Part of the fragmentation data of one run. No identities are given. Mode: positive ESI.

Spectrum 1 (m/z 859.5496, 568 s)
# mz	RelativeIntensity
313.1503	4
334.1194	17
335.1224	22
336.1305	4
338.0911	6
375.1625	4
381.2704	5
401.2666	6
403.1351	10
403.1871	100
404.1896	18
476.2808	5
479.3476	12
481.3592	5
650.2363	9
696.3458	4
859.5524	6

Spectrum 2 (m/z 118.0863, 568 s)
# mz	RelativeIntensity
94.9444	6
118.0861	100

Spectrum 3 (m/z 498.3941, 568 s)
# mz	RelativeIntensity
89.0587	7
119.0854	6
129.0890	7
157.0971	6
160.1183	7
166.0019	6
174.0948	5
177.0126	6
195.1056	10
197.1352	6
201.0560	7
202.1639	6
215.1060	6
215.1684	6
227.1695	5
229.1879	5
243.1092	11
251.0663	6
258.8858	5
266.2106	6
270.0815	7
298.0369	8
319.0063	6
337.0757	7
337.2576	8
337.2891	6
346.0934	5
353.3104	8
372.2742	6
387.0264	8
415.1839	8
427.2322	7
448.2134	5
468.6637	11
495.3329	6
498.3981	100

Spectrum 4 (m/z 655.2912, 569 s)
# mz	RelativeIntensity
203.0327	8
229.0502	9
231.0685	8
233.0839	12
245.0849	10
257.0830	13
258.0854	13
259.0942	15
271.0960	9
273.1128	15
275.0957	11
283.0933	7
285.1153	10
301.1154	7
301.1422	9
310.1047	10
311.1083	9
313.1426	58
314.1459	14
315.1606	22
323.1116	10
325.1465	9
338.1037	23
339.1042	17
340.1223	16
341.1197	9
343.1537	64
344.1612	18
353.2090	7
381.2066	100
382.2123	31
401.2810	7
651.2476	15
652.1653	9
652.2480	90
653.2579	19

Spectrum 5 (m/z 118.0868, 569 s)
# mz	RelativeIntensity
76.9321	14
118.0868	100

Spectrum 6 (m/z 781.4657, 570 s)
# mz	RelativeIntensity
401.2661	100
402.2705	23
403.1877	13

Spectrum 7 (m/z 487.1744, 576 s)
# mz	RelativeIntensity
175.0352	4
189.0587	5
203.0714	6
217.0778	4
230.0599	5
243.1009	6
245.0407	7
245.0792	100
253.0912	5
259.0970	8
297.1059	5
431.1118	10
432.1263	5
484.3757	6
487.1766	60

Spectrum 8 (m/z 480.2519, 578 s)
# mz	RelativeIntensity
168.0818	8
169.1225	13
181.0851	16
196.1112	16
197.1164	14
209.0081	9
213.0561	26
220.1118	7
250.1586	22
251.0696	14
251.1538	12
252.1739	100
253.1789	21
278.9719	7
295.1266	15
311.1247	13
313.1198	11
318.2323	15
323.2934	9
343.1592	9
349.0636	9
353.2867	8
354.3098	11
376.0272	11
398.1698	9
409.1721	12
424.1919	44
425.2142	9
426.2018	8
435.1045	10
462.7593	8
469.6763	10
477.6750	9
477.9663	7
478.2315	14
480.2535	52

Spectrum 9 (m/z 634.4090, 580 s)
# mz	RelativeIntensity
97.0650	5
168.0829	10
170.0979	5
181.0882	39
195.1084	5
196.0558	6
196.1116	100
197.1188	10
200.0814	5
209.1249	5
210.1309	8
223.1370	7
224.1055	21
225.1063	5
226.1244	10
236.1447	7
238.1583	27
239.1655	8
248.1431	17
266.1558	95
267.1165	5
267.1588	28
284.1654	38
285.1700	13
325.1027	5
336.0894	5
338.0818	5
373.0403	6
401.1340	5
401.2148	8
433.2021	6
495.2378	5
597.0880	5
609.3177	5
631.2414	5
632.2859	8

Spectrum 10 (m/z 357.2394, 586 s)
# mz	RelativeIntensity
79.0203	7
121.0986	13
135.0445	7
160.0485	11
169.0854	13
177.0025	11
186.0542	8
186.9613	11
196.1099	8
200.1512	7
209.0281	10
237.0710	7
253.1840	7
260.0665	14
300.2861	8
311.2709	16
315.2814	8
316.1114	9
338.2196	9
340.2895	16
346.0511	7
354.7236	11
355.3230	7
357.2426	100

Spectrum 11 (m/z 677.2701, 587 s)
# mz	RelativeIntensity
117.0779	5
233.0784	8
234.0877	5
276.0923	5
315.0175	4
337.1252	5
345.2623	8
402.1801	7
403.1879	100
404.1924	23
405.1907	11
675.3552	5
677.2758	88

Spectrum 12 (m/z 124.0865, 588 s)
# mz	RelativeIntensity
107.0528	2
124.0867	100

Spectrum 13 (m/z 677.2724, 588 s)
# mz	RelativeIntensity
187.1532	6
281.0838	4
282.0598	4
310.1104	5
402.1811	4
403.1880	100
404.1922	29
405.1964	5
608.2034	8
677.2706	62

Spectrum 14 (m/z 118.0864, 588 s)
# mz	RelativeIntensity
94.9439	9
118.0861	100

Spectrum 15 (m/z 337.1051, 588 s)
# mz	RelativeIntensity
84.0934	5
92.9724	10
95.0862	5
132.9946	6
181.0882	8
184.1125	8
209.1762	9
215.8727	6
219.8677	6
243.0677	6
250.1604	7
250.8278	6
252.8389	6
287.1509	4
289.2574	6
294.0978	10
294.9434	3
315.0852	4
316.1529	9
323.1261	6
337.1037	100

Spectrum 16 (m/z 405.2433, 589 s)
# mz	RelativeIntensity
93.0671	6
95.0850	17
107.0859	8
120.0879	7
131.0507	18
132.0538	10
135.1106	7
161.0565	7
163.1488	29
175.0386	11
187.0423	11
189.0556	100
190.0583	14
199.0448	11
201.0529	9
203.0691	41
208.0872	7
209.1015	7
215.0645	6
216.0757	7
227.0727	6
229.0462	6
229.0904	29
243.1030	14
255.1039	84
256.1084	18
257.1100	16
269.1133	47
281.1159	23
283.1259	6
295.1406	10
309.1435	11
323.1542	9
334.1179	13
403.1844	58
405.2423	48

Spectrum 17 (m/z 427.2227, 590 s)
# mz	RelativeIntensity
109.0635	4
133.1117	4
165.0895	3
167.1812	4
173.0853	3
176.9486	3
177.0865	5
191.1714	3
200.0768	4
208.1307	3
213.0597	5
224.1093	3
233.1197	4
238.0970	3
239.2157	3
245.1952	3
269.0810	3
282.8086	3
287.1302	3
293.9587	3
295.1002	3
307.2671	3
313.1410	4
325.1480	4
325.1766	6
327.1360	3
340.1151	3
346.9588	3
357.8138	3
361.0592	5
365.1775	3
381.2045	64
382.2118	20
405.6578	5
424.3153	4
427.2251	100

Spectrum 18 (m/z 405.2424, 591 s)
# mz	RelativeIntensity
81.0701	8
93.0692	4
95.0866	14
107.0872	5
121.1001	7
131.0506	18
159.0439	9
163.1467	19
175.0362	6
187.0441	5
189.0538	100
190.0582	16
199.0429	4
203.0676	24
215.0712	13
229.0864	6
243.1023	17
255.1014	73
256.1047	11
257.1138	6
267.0994	7
269.1187	34
270.1202	8
271.1385	4
281.1159	14
283.1375	6
295.1291	11
297.1447	7
309.1458	7
311.1619	8
323.1629	6
403.1891	78
405.2435	65

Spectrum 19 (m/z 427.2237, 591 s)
# mz	RelativeIntensity
121.0279	4
138.0993	4
155.1066	4
171.0659	3
175.1840	4
205.0310	3
214.0712	3
236.8931	5
242.0917	3
243.1315	4
254.0422	4
255.1026	5
265.0833	4
266.1458	4
267.0995	3
271.0132	3
284.0497	3
286.1656	4
300.0196	5
313.1400	4
325.1355	7
339.1552	6
340.1164	4
361.0145	4
365.6612	3
372.8583	4
376.0852	4
379.0643	4
379.2726	6
381.1582	9
381.2051	50
382.2079	15
404.0898	3
407.6615	3
413.6533	4
427.2245	100

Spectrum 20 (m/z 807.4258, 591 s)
# mz	RelativeIntensity
250.1562	4
403.1874	49
404.1924	10
427.2254	100
428.2285	22

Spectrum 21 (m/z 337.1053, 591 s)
# mz	RelativeIntensity
75.0457	6
84.9614	8
133.1039	6
143.0013	9
145.0966	9
186.9954	6
199.0434	6
209.0903	7
217.1638	4
229.0875	11
240.9740	7
258.2433	9
263.0310	7
272.9529	8
276.8811	6
289.8535	4
293.8879	5
308.8946	8
310.1059	4
318.2557	6
337.1063	100

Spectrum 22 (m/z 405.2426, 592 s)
# mz	RelativeIntensity
81.0706	11
95.0869	5
105.0702	7
119.0866	5
131.0477	15
133.1011	5
149.1304	14
159.0461	9
161.0603	5
163.1468	21
187.0356	5
189.0160	5
189.0545	80
190.0584	14
195.0845	6
199.0405	5
203.0697	18
203.1877	5
215.0676	10
229.0840	14
243.1047	10
255.1028	79
257.1153	10
267.0964	7
269.1199	32
270.1273	8
281.1208	18
283.1336	10
296.1320	6
297.1492	10
309.1497	9
311.1671	8
323.1650	7
403.1360	6
403.1876	100
405.2399	55

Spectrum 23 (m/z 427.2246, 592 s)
# mz	RelativeIntensity
120.9803	11
175.1515	9
179.8471	8
183.0997	10
194.0971	9
197.1292	8
199.0780	9
199.1458	9
211.1313	9
212.1002	7
234.1336	8
236.1380	7
255.1041	8
258.9070	8
279.1122	10
283.0510	9
283.0945	18
286.0630	8
296.0894	8
296.1220	11
313.1332	12
325.1399	17
338.1018	33
339.1553	8
340.1174	12
353.2032	14
379.2133	12
379.7882	8
381.0781	11
381.2068	100
382.2168	9
383.2343	11
385.2224	8
405.3381	8
409.1850	8
427.2262	98

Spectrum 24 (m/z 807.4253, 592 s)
# mz	RelativeIntensity
255.1019	4
264.1738	4
272.0524	4
310.1006	4
381.2031	11
403.1877	49
404.1981	8
427.1688	7
427.2251	100
428.2260	30
429.2292	6

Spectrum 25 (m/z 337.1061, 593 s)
# mz	RelativeIntensity
98.9784	4
122.9368	5
200.0806	7
214.0554	3
222.1323	4
228.0653	6
230.8770	6
234.1114	10
235.1660	3
246.8679	4
255.1225	3
282.0795	5
295.9366	5
307.1365	4
310.9109	2
317.2029	4
335.1138	4
337.1022	100

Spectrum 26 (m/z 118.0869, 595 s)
# mz	RelativeIntensity
115.5237	6
118.0863	100

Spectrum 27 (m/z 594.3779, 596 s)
# mz	RelativeIntensity
86.0963	1
165.1377	1
210.1457	1
237.1489	1
297.6736	1
307.6821	1
310.6779	1
311.1775	2
312.6674	1
320.1911	1
337.2184	3
343.6832	1
354.2170	3
354.7151	1
381.1822	1
401.7777	2
402.2578	2
402.7215	1
403.7544	1
410.7552	4
411.2543	3
416.2414	1
459.2838	1
461.5518	1
467.2997	4
467.8034	2
472.2954	2
527.3159	1
528.8364	2
535.3348	1
579.4881	1
580.3746	3
580.8823	2
581.3919	2
586.9012	2
594.3796	100

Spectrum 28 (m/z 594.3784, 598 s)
# mz	RelativeIntensity
86.0967	4
199.1804	2
203.0686	3
210.1474	2
211.1512	2
245.0824	3
255.7527	2
302.2020	1
320.7166	2
337.2267	3
345.2444	3
354.2112	5
359.2054	1
367.7203	2
368.7657	1
395.2337	2
410.7537	4
415.7473	2
416.2483	3
424.2493	4
438.7540	1
467.2963	5
483.2628	1
513.8270	2
515.3290	1
516.2723	1
523.8412	4
524.3442	2
528.8636	2
530.1612	1
536.8148	2
580.3736	3
580.9008	1
586.3989	4
586.8926	3
594.3792	100

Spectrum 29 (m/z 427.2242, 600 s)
# mz	RelativeIntensity
83.0505	6
175.1474	6
176.0422	5
187.1496	6
209.0724	6
241.1559	5
258.8538	6
265.0851	10
273.0968	7
284.0542	7
284.1355	5
298.7957	8
307.0801	7
309.2147	5
313.1450	5
321.0714	7
335.0855	8
340.1141	5
351.1001	5
356.2318	6
368.1208	12
368.6530	8
370.1919	5
371.9440	7
379.8595	11
381.2053	6
381.2303	9
384.2554	7
386.1556	6
396.7937	7
397.2270	8
403.1127	6
407.3481	6
418.2212	5
425.3532	6
427.2236	100

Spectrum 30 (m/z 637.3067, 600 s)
# mz	RelativeIntensity
105.0320	8
133.0388	4
147.1160	8
159.8769	3
163.0155	5
189.1597	3
227.0435	3
236.1215	3
239.0476	5
254.1170	18
284.1068	3
323.1344	3
337.0214	35
338.0272	3
339.1571	5
381.2080	5
382.2133	3
393.0857	33
469.1241	6
525.1838	21
526.1847	4
555.4720	3
581.0123	4
581.2415	64
582.2463	19
583.2452	5
622.2914	3
637.3028	100

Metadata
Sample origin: Citrus sinensis
MS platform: maXis 4G
Study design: Ethanol extracts of sweet orange (Citrus sinensis) trees from Florida orchards were profiled by LC-MS to study citrus greening (HLB). Trees classed as survivors, sick or non-survivors were sampled across groves, rootstocks and scions, in leaf, budwood and root tissue over two years.
Preparation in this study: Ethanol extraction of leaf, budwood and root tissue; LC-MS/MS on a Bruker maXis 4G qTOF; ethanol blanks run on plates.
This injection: disease rating: 1; setting: orchard grove; genotype: rootstock Swingle; strain: Hamlin scion; material: Roots; extract: ethanol; health: Survivor
Data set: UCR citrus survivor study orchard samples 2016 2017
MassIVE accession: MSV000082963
